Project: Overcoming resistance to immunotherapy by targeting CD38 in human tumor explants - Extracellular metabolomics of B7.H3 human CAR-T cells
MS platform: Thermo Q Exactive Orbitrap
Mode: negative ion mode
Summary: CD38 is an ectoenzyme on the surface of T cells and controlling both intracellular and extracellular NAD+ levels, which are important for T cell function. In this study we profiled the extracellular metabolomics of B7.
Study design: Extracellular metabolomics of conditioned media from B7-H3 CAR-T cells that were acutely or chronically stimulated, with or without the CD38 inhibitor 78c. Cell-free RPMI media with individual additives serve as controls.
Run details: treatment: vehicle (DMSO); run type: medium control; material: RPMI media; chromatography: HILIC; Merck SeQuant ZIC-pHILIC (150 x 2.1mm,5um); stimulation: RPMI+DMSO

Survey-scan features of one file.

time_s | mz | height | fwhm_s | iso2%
820 | 94.993 | 2.7e5 | 8 | -
821 | 95.980 | 8.5e5 | 19 | -
821 | 217.035 | 3.6e5 | 13 | -
821 | 233.030 | 2.8e5 | 14 | -
822 | 113.024 | 1.1e6 | 45 | -
822 | 126.056 | 8.3e5 | 67 | -
823 | 116.928 | 5.9e5 | 43 | -
823 | 117.019 | 3.3e5 | 138 | -
823 | 145.014 | 3.0e5 | 37 | -
824 | 127.003 | 1.8e6 | 11 | -
824 | 194.905 | 1.4e6 | 78 | -
824 | 115.003 | 4.6e5 | 16 | -
824 | 94.993 | 2.7e5 | 10 | -
825 | 341.192 | 6.0e5 | 9 | -
827 | 232.924 | 1.3e6 | 43 | -
827 | 95.980 | 8.1e5 | 5 | -
829 | 235.078 | 5.7e5 | 10 | -
829 | 293.063 | 2.9e5 | 12 | -
830 | 154.947 | 2.2e6 | 52 | -
830 | 89.024 | 2.1e6 | 12 | -
830 | 96.969 | 1.4e6 | 79 | -
830 | 132.086 | 9.8e5 | 5 | -
831 | 154.062 | 6.6e5 | 8 | -
831 | 391.179 | 6.0e5 | 9 | -
836 | 173.095 | 1.8e6 | 14 | -
836 | 557.304 | 3.9e5 | 23 | -
836 | 619.306 | 3.6e5 | 28 | -
837 | 173.093 | 6.2e5 | 18 | -
838 | 89.024 | 1.8e6 | 8 | -
838 | 543.309 | 7.8e5 | 30 | -
838 | 271.080 | 3.0e5 | 31 | -
839 | 178.059 | 1.4e6 | 39 | -
839 | 717.423 | 1.1e6 | 27 | -
839 | 95.980 | 1.0e6 | 28 | -
839 | 131.077 | 4.6e5 | 12 | -
839 | 173.166 | 4.2e5 | 7 | -
839 | 173.091 | 3.6e5 | 10 | -
839 | 173.080 | 2.7e5 | 6 | -
840 | 169.098 | 4.2e5 | 33 | -
840 | 383.192 | 3.1e5 | 22 | -
842 | 96.977 | 7.2e5 | 101 | -
842 | 385.172 | 6.0e5 | 31 | -
842 | 209.081 | 3.2e5 | 22 | -
843 | 869.554 | 1.0e6 | 20 | -
843 | 132.079 | 4.2e5 | 21 | -
844 | 173.112 | 2.1e6 | 18 | -
844 | 125.024 | 6.4e5 | 136 | -
845 | 251.094 | 4.5e5 | 23 | -
845 | 173.164 | 4.5e5 | 8 | -
845 | 131.078 | 3.8e5 | 17 | -
845 | 347.069 | 3.7e5 | 35 | -
845 | 173.078 | 3.3e5 | 14 | -
845 | 173.119 | 3.0e5 | 16 | -
845 | 175.111 | 2.8e5 | 23 | -
845 | 705.450 | 2.8e5 | 15 | -
845 | 213.084 | 2.6e5 | 29 | -
846 | 173.114 | 7.9e5 | 18 | -
846 | 131.077 | 4.5e5 | 15 | -
846 | 138.093 | 4.2e5 | 18 | -
846 | 870.557 | 4.1e5 | 17 | -
846 | 211.060 | 3.9e5 | 39 | -
847 | 173.097 | 1.6e6 | 16 | -
847 | 531.335 | 5.0e5 | 17 | -
848 | 891.536 | 4.9e5 | 24 | -
848 | 445.192 | 2.8e5 | 31 | -
850 | 130.087 | 1.0e6 | 27 | -
852 | 89.024 | 1.9e6 | 39 | -
852 | 370.202 | 8.1e5 | 35 | -
852 | 154.062 | 7.3e5 | 30 | -
852 | 94.993 | 3.1e5 | 13 | -
853 | 76.970 | 1.2e6 | 289 | -
854 | 164.056 | 3.3e5 | 76 | -
854 | 739.405 | 2.7e5 | 16 | -
855 | 565.292 | 7.7e5 | 16 | -
859 | 391.179 | 5.8e5 | 16 | -
859 | 155.947 | 3.2e5 | 28 | -
859 | 293.063 | 2.7e5 | 20 | -
860 | 173.957 | 1.0e6 | 35 | -
860 | 235.078 | 6.0e5 | 23 | -
861 | 95.980 | 9.6e5 | 10 | -
861 | 174.954 | 6.6e5 | 34 | -
862 | 232.924 | 1.7e6 | 186 | -
862 | 113.024 | 8.9e5 | 166 | -
862 | 147.030 | 3.7e5 | 101 | -
862 | 233.924 | 2.6e5 | 187 | -
865 | 235.953 | 2.9e5 | 13 | -
865 | 301.050 | 2.9e5 | 22 | -
867 | 145.098 | 2.1e6 | 21 | -
867 | 208.934 | 8.2e5 | 167 | -
867 | 232.976 | 3.9e5 | 12 | -
867 | 94.993 | 3.5e5 | 15 | -
868 | 187.120 | 1.1e6 | 19 | -
868 | 286.911 | 3.0e5 | 174 | -
872 | 347.025 | 1.4e6 | 15 | 3
873 | 310.902 | 5.2e5 | 148 | -
873 | 292.891 | 4.9e5 | 155 | -
873 | 272.992 | 3.7e5 | 19 | -
873 | 210.931 | 3.2e5 | 172 | -
874 | 100.985 | 8.0e5 | 111 | -
874 | 116.983 | 2.7e5 | 58 | -
876 | 191.019 | 2.6e6 | 130 | -
881 | 333.046 | 3.0e5 | 41 | -
882 | 94.993 | 3.5e5 | 14 | -
883 | 116.928 | 2.5e6 | 38 | -
883 | 273.882 | 1.5e6 | 67 | -
883 | 350.860 | 1.3e6 | 95 | -
883 | 435.045 | 9.1e5 | 14 | -
883 | 196.903 | 8.5e5 | 40 | -
883 | 270.888 | 3.6e5 | 46 | -
883 | 117.928 | 2.8e5 | 38 | -
888 | 274.880 | 6.4e5 | 58 | -
889 | 192.911 | 1.0e6 | 41 | -
889 | 258.920 | 8.2e5 | 181 | -
891 | 351.860 | 3.6e5 | 67 | -
893 | 149.009 | 7.3e5 | 11 | -
895 | 198.954 | 9.3e5 | 303 | -
895 | 428.838 | 2.7e5 | 97 | -
896 | 89.024 | 1.5e6 | 113 | -
902 | 112.937 | 2.0e6 | 12 | -
909 | 135.945 | 9.9e5 | 40 | -
912 | 276.931 | 4.5e5 | 179 | -
912 | 94.993 | 3.9e5 | 33 | -
912 | 396.865 | 2.9e5 | 110 | -
912 | 299.062 | 2.8e5 | 21 | -
916 | 174.947 | 3.6e5 | 90 | -
921 | 184.000 | 4.6e5 | 14 | -
925 | 252.924 | 3.3e5 | 86 | -
928 | 238.891 | 1.4e6 | 19 | -
929 | 406.902 | 1.1e6 | 133 | 15
929 | 260.873 | 2.9e5 | 21 | -
931 | 100.985 | 8.5e5 | 17 | -
931 | 474.842 | 3.1e5 | 96 | -
938 | 336.898 | 7.5e5 | 130 | -
938 | 298.913 | 4.2e5 | 171 | -
940 | 484.879 | 5.2e5 | 115 | -
940 | 137.940 | 4.8e5 | 121 | -
952 | 135.945 | 1.3e6 | 98 | -
952 | 467.141 | 2.6e5 | 156 | -
953 | 96.970 | 8.5e5 | 24 | -
953 | 96.977 | 5.3e5 | 55 | -
953 | 170.997 | 3.2e5 | 174 | -
964 | 94.993 | 4.9e5 | 57 | -
965 | 220.936 | 2.6e5 | 177 | -
977 | 242.961 | 2.8e5 | 204 | -
978 | 95.980 | 7.4e5 | 23 | -
982 | 328.925 | 5.2e5 | 173 | -
985 | 96.977 | 4.6e5 | 11 | -
991 | 270.007 | 5.3e5 | 20 | -
998 | 100.985 | 1.1e6 | 58 | -
1001 | 101.024 | 1.6e6 | 65 | -
1001 | 95.980 | 6.9e5 | 10 | -
1007 | 250.947 | 3.7e5 | 179 | -
1009 | 94.993 | 5.5e5 | 43 | -
1019 | 96.970 | 7.5e5 | 29 | -
1019 | 95.980 | 7.1e5 | 19 | -
1022 | 100.985 | 1.3e6 | 27 | -
1022 | 89.024 | 1.2e6 | 57 | -
1023 | 172.970 | 4.2e5 | 189 | -
1032 | 320.895 | 3.3e5 | 172 | -
1032 | 313.931 | 3.0e5 | 27 | -
1039 | 310.877 | 3.5e5 | 43 | -
1040 | 94.993 | 6.2e5 | 11 | -
1041 | 96.969 | 6.6e5 | 20 | -
1046 | 130.087 | 5.8e5 | 17 | -
1047 | 204.913 | 2.7e5 | 79 | -
1048 | 244.905 | 4.0e5 | 58 | -
1052 | 200.957 | 4.7e5 | 8 | -
1052 | 350.870 | 3.2e5 | 21 | -
1053 | 124.001 | 1.2e6 | 7 | -
1054 | 373.884 | 5.6e5 | 7 | -
1054 | 874.050 | 4.2e5 | 6 | -
1055 | 294.920 | 1.5e6 | 7 | -
1055 | 286.890 | 8.7e5 | 18 | -
1055 | 306.921 | 4.3e5 | 11 | -
1055 | 351.889 | 4.0e5 | 7 | -
1056 | 378.902 | 5.1e5 | 7 | -
1056 | 403.875 | 4.5e5 | 9 | -
1057 | 204.970 | 1.4e6 | 30 | -
1057 | 780.761 | 7.9e5 | 8 | -
1057 | 246.897 | 7.5e5 | 21 | -
1057 | 416.841 | 4.1e5 | 11 | -
1057 | 439.862 | 3.9e5 | 11 | -
1057 | 115.076 | 2.8e5 | 6 | -
1059 | 188.956 | 1.0e6 | 37 | -
1059 | 909.711 | 9.3e5 | 23 | -
1059 | 82.974 | 8.0e5 | 25 | -
1059 | 84.990 | 3.9e5 | 9 | -
1060 | 601.805 | 1.9e6 | 22 | -
1060 | 732.427 | 1.5e6 | 24 | -
1060 | 420.863 | 1.5e6 | 27 | -
1060 | 590.814 | 1.2e6 | 26 | -
1060 | 356.904 | 1.1e6 | 30 | -
1060 | 527.328 | 9.0e5 | 11 | -
1060 | 917.701 | 8.6e5 | 23 | -
1060 | 185.971 | 7.6e5 | 24 | -
1060 | 643.797 | 7.2e5 | 17 | -
1060 | 268.938 | 6.9e5 | 11 | -
1060 | 916.036 | 5.4e5 | 17 | -
1061 | 171.960 | 1.7e6 | 22 | -
1061 | 790.075 | 1.6e6 | 16 | -
1061 | 896.039 | 1.4e6 | 17 | -
1061 | 944.693 | 1.3e6 | 14 | -
1061 | 972.685 | 1.2e6 | 18 | -
1061 | 310.934 | 1.1e6 | 23 | -
1061 | 334.879 | 1.0e6 | 13 | -
1061 | 314.918 | 9.1e5 | 23 | -
1061 | 162.951 | 9.1e5 | 16 | -
1061 | 830.738 | 9.1e5 | 23 | -
1061 | 352.862 | 7.5e5 | 25 | -
1061 | 646.788 | 5.8e5 | 10 | -
1061 | 586.817 | 5.7e5 | 22 | -
1061 | 229.024 | 4.1e5 | 14 | -
1061 | 97.526 | 3.6e5 | 18 | -
1061 | 97.525 | 3.5e5 | 15 | -
1062 | 124.001 | 2.1e6 | 32 | -
1062 | 661.449 | 1.9e6 | 14 | -
1062 | 825.395 | 1.9e6 | 10 | -
1062 | 951.191 | 1.8e6 | 16 | -
1062 | 932.696 | 1.7e6 | 22 | -
1062 | 782.079 | 1.3e6 | 16 | -
1062 | 547.324 | 1.1e6 | 17 | -
1062 | 167.960 | 1.1e6 | 31 | -
1062 | 684.109 | 9.5e5 | 18 | -
1062 | 180.926 | 8.5e5 | 30 | -
1062 | 101.989 | 8.2e5 | 37 | -
1062 | 979.678 | 6.8e5 | 13 | -
1063 | 91.639 | 1.9e6 | 23 | -
1063 | 190.954 | 1.9e6 | 34 | -
1063 | 296.918 | 1.8e6 | 29 | -
1063 | 979.345 | 1.5e6 | 17 | -
1063 | 768.084 | 1.4e6 | 16 | -
1063 | 817.400 | 1.4e6 | 16 | -
1063 | 343.896 | 1.4e6 | 25 | -
1063 | 73.978 | 1.3e6 | 19 | -
1063 | 984.175 | 1.2e6 | 16 | -
1063 | 76.200 | 1.1e6 | 22 | -
1063 | 416.899 | 1.0e6 | 23 | -
1063 | 268.909 | 8.5e5 | 14 | -
1063 | 449.860 | 6.6e5 | 19 | -
1063 | 392.854 | 6.3e5 | 29 | -
1063 | 706.780 | 6.2e5 | 9 | -
1063 | 489.853 | 6.0e5 | 16 | -
1063 | 522.863 | 5.0e5 | 8 | -
1064 | 277.924 | 2.6e6 | 22 | -
1064 | 754.419 | 2.6e6 | 13 | -
1064 | 295.405 | 2.4e6 | 30 | -
1064 | 789.740 | 2.3e6 | 14 | -
1064 | 134.973 | 2.2e6 | 34 | -
1064 | 156.955 | 2.0e6 | 26 | -
1064 | 719.096 | 1.8e6 | 17 | -
1064 | 271.937 | 1.6e6 | 16 | -
1064 | 378.885 | 1.5e6 | 31 | -
1064 | 648.118 | 1.5e6 | 13 | -
1064 | 270.942 | 1.3e6 | 30 | -
1064 | 237.932 | 1.1e6 | 16 | -
1064 | 165.973 | 1.1e6 | 17 | -
1064 | 294.886 | 1.1e6 | 32 | -
1064 | 845.395 | 1.0e6 | 23 | -
1064 | 190.943 | 1.0e6 | 26 | -
1064 | 161.976 | 9.4e5 | 21 | -
1064 | 966.348 | 9.1e5 | 14 | -
1064 | 76.198 | 8.5e5 | 23 | -
1064 | 103.411 | 8.2e5 | 22 | -
1064 | 377.902 | 8.2e5 | 9 | -
1064 | 85.752 | 7.5e5 | 24 | -
1064 | 186.972 | 6.0e5 | 30 | -
1064 | 85.751 | 5.9e5 | 25 | -
1064 | 82.085 | 5.8e5 | 27 | -
1064 | 93.861 | 5.4e5 | 21 | -
1064 | 208.953 | 5.4e5 | 16 | -
1064 | 93.859 | 5.0e5 | 22 | -
1065 | 931.191 | 2.0e6 | 17 | -
1065 | 860.718 | 1.7e6 | 15 | -
1065 | 205.965 | 1.6e6 | 18 | -
1065 | 303.908 | 1.4e6 | 19 | -
1065 | 931.359 | 1.0e6 | 14 | -
1065 | 919.700 | 1.0e6 | 16 | -
1065 | 228.947 | 8.6e5 | 14 | -
1065 | 354.892 | 7.3e5 | 25 | -
1065 | 124.971 | 6.7e5 | 30 | -
1065 | 211.952 | 5.9e5 | 30 | -
1065 | 188.930 | 5.7e5 | 18 | -
1065 | 87.972 | 5.4e5 | 23 | -
1065 | 99.748 | 4.1e5 | 17 | -
1067 | 838.394 | 2.6e6 | 17 | -
1067 | 878.211 | 2.5e6 | 22 | -
1067 | 803.071 | 2.3e6 | 11 | -
1067 | 898.207 | 2.2e6 | 17 | -
1067 | 825.061 | 1.8e6 | 14 | -
1067 | 873.715 | 1.8e6 | 21 | -
1067 | 313.917 | 1.8e6 | 26 | -
1067 | 334.916 | 1.7e6 | 27 | -
1067 | 228.940 | 1.6e6 | 27 | -
1067 | 362.891 | 1.6e6 | 27 | -
1067 | 311.930 | 1.5e6 | 14 | -
1067 | 838.728 | 1.5e6 | 14 | -
1067 | 91.637 | 1.4e6 | 23 | -
1067 | 79.865 | 1.4e6 | 21 | -
1067 | 754.754 | 1.3e6 | 13 | -
1067 | 70.313 | 1.1e6 | 22 | -
1067 | 705.772 | 1.1e6 | 17 | -
1067 | 811.737 | 1.0e6 | 16 | -
1067 | 103.413 | 9.4e5 | 21 | -
1067 | 100.001 | 9.4e5 | 26 | -
1067 | 376.906 | 9.0e5 | 29 | -
1067 | 70.311 | 7.9e5 | 23 | -
1067 | 759.762 | 7.3e5 | 11 | -
1067 | 634.296 | 7.3e5 | 16 | -
1067 | 222.926 | 7.1e5 | 15 | -
1067 | 87.974 | 6.0e5 | 23 | -
1067 | 100.219 | 4.8e5 | 26 | -
1067 | 83.725 | 4.5e5 | 27 | -
1068 | 162.952 | 2.2e6 | 23 | -
1068 | 162.967 | 2.2e6 | 33 | -
1068 | 389.876 | 2.1e6 | 15 | -
1068 | 580.312 | 2.0e6 | 23 | -
1068 | 855.728 | 1.7e6 | 17 | -
1068 | 256.926 | 1.6e6 | 32 | -
1068 | 852.721 | 1.5e6 | 17 | -
1068 | 387.878 | 1.4e6 | 24 | -
1068 | 803.405 | 1.2e6 | 19 | -
1068 | 79.864 | 1.1e6 | 19 | -
1068 | 697.440 | 1.1e6 | 8 | -
1068 | 833.743 | 9.8e5 | 21 | -
1068 | 82.087 | 8.4e5 | 17 | -
1068 | 923.363 | 7.5e5 | 18 | -
1068 | 482.870 | 6.8e5 | 26 | -
1068 | 434.855 | 6.7e5 | 17 | -
1068 | 369.385 | 6.5e5 | 19 | -
1068 | 851.405 | 5.6e5 | 6 | -
1069 | 951.691 | 2.0e6 | 9 | -
1069 | 400.895 | 1.9e6 | 25 | -
1069 | 895.704 | 1.5e6 | 22 | -
1069 | 454.351 | 1.3e6 | 18 | -
1069 | 867.220 | 6.2e5 | 10 | -
1069 | 711.434 | 5.4e5 | 9 | -
1069 | 242.944 | 4.5e5 | 15 | -
1069 | 91.740 | 4.3e5 | 27 | -
1069 | 122.025 | 3.4e5 | 10 | -
1069 | 162.983 | 3.2e5 | 8 | -
1070 | 683.775 | 1.9e6 | 21 | -
1070 | 931.025 | 1.8e6 | 18 | -
1070 | 719.431 | 1.5e6 | 18 | -
1070 | 732.761 | 1.4e6 | 17 | -
1070 | 888.042 | 1.3e6 | 13 | -
1070 | 909.035 | 1.2e6 | 17 | -
1070 | 376.886 | 1.1e6 | 5 | -
1070 | 123.971 | 1.1e6 | 24 | -
1070 | 384.875 | 1.0e6 | 29 | -
1070 | 880.716 | 1.0e6 | 16 | -
1070 | 984.677 | 9.3e5 | 16 | -
1070 | 73.977 | 9.3e5 | 19 | -
1070 | 207.953 | 6.7e5 | 32 | -
1070 | 886.727 | 6.4e5 | 10 | -
1070 | 485.853 | 4.6e5 | 23 | -
1071 | 866.719 | 2.4e6 | 22 | -
1071 | 767.751 | 2.2e6 | 7 | -
1071 | 228.943 | 2.0e6 | 32 | -
1071 | 749.764 | 1.8e6 | 21 | -
1071 | 334.912 | 1.3e6 | 29 | -
1071 | 402.883 | 1.1e6 | 21 | -
1071 | 944.359 | 1.1e6 | 19 | -
1071 | 315.401 | 1.1e6 | 24 | -
1071 | 183.984 | 1.0e6 | 23 | -
1071 | 655.289 | 9.6e5 | 26 | -
1071 | 720.266 | 6.3e5 | 21 | -
1071 | 262.918 | 4.7e5 | 9 | -
1071 | 99.746 | 3.8e5 | 19 | -
1072 | 335.397 | 2.1e6 | 10 | -
1072 | 189.942 | 2.0e6 | 31 | -
1072 | 508.834 | 2.0e6 | 26 | -
1072 | 162.965 | 1.8e6 | 34 | -
1072 | 228.922 | 1.5e6 | 9 | -
1072 | 692.784 | 1.4e6 | 22 | -
1072 | 810.073 | 1.3e6 | 13 | -
1072 | 323.904 | 8.9e5 | 14 | -
1072 | 402.371 | 8.7e5 | 19 | -
1072 | 527.829 | 7.3e5 | 18 | -
1072 | 468.855 | 7.2e5 | 26 | -
1072 | 254.928 | 6.7e5 | 31 | -
1072 | 162.905 | 5.1e5 | 17 | -
1072 | 673.796 | 3.1e5 | 8 | -
1074 | 185.975 | 5.5e5 | 31 | -
1074 | 373.884 | 5.1e5 | 14 | -
1075 | 162.954 | 1.6e6 | 11 | -
1075 | 697.108 | 9.9e5 | 22 | -
1075 | 228.947 | 9.6e5 | 8 | -
1075 | 454.851 | 9.4e5 | 25 | -
1075 | 102.990 | 7.9e5 | 17 | -
1075 | 82.975 | 7.7e5 | 14 | -
1075 | 367.858 | 6.8e5 | 18 | -
1075 | 168.961 | 6.6e5 | 33 | -
1075 | 417.861 | 4.4e5 | 9 | -
1076 | 162.953 | 2.0e6 | 32 | -
1076 | 162.969 | 1.0e6 | 30 | -
1076 | 865.374 | 4.6e5 | 8 | -
1076 | 131.035 | 3.2e5 | 8 | -
1077 | 208.953 | 3.9e5 | 9 | -
1077 | 230.947 | 3.4e5 | 5 | -
1078 | 306.921 | 6.1e5 | 16 | -
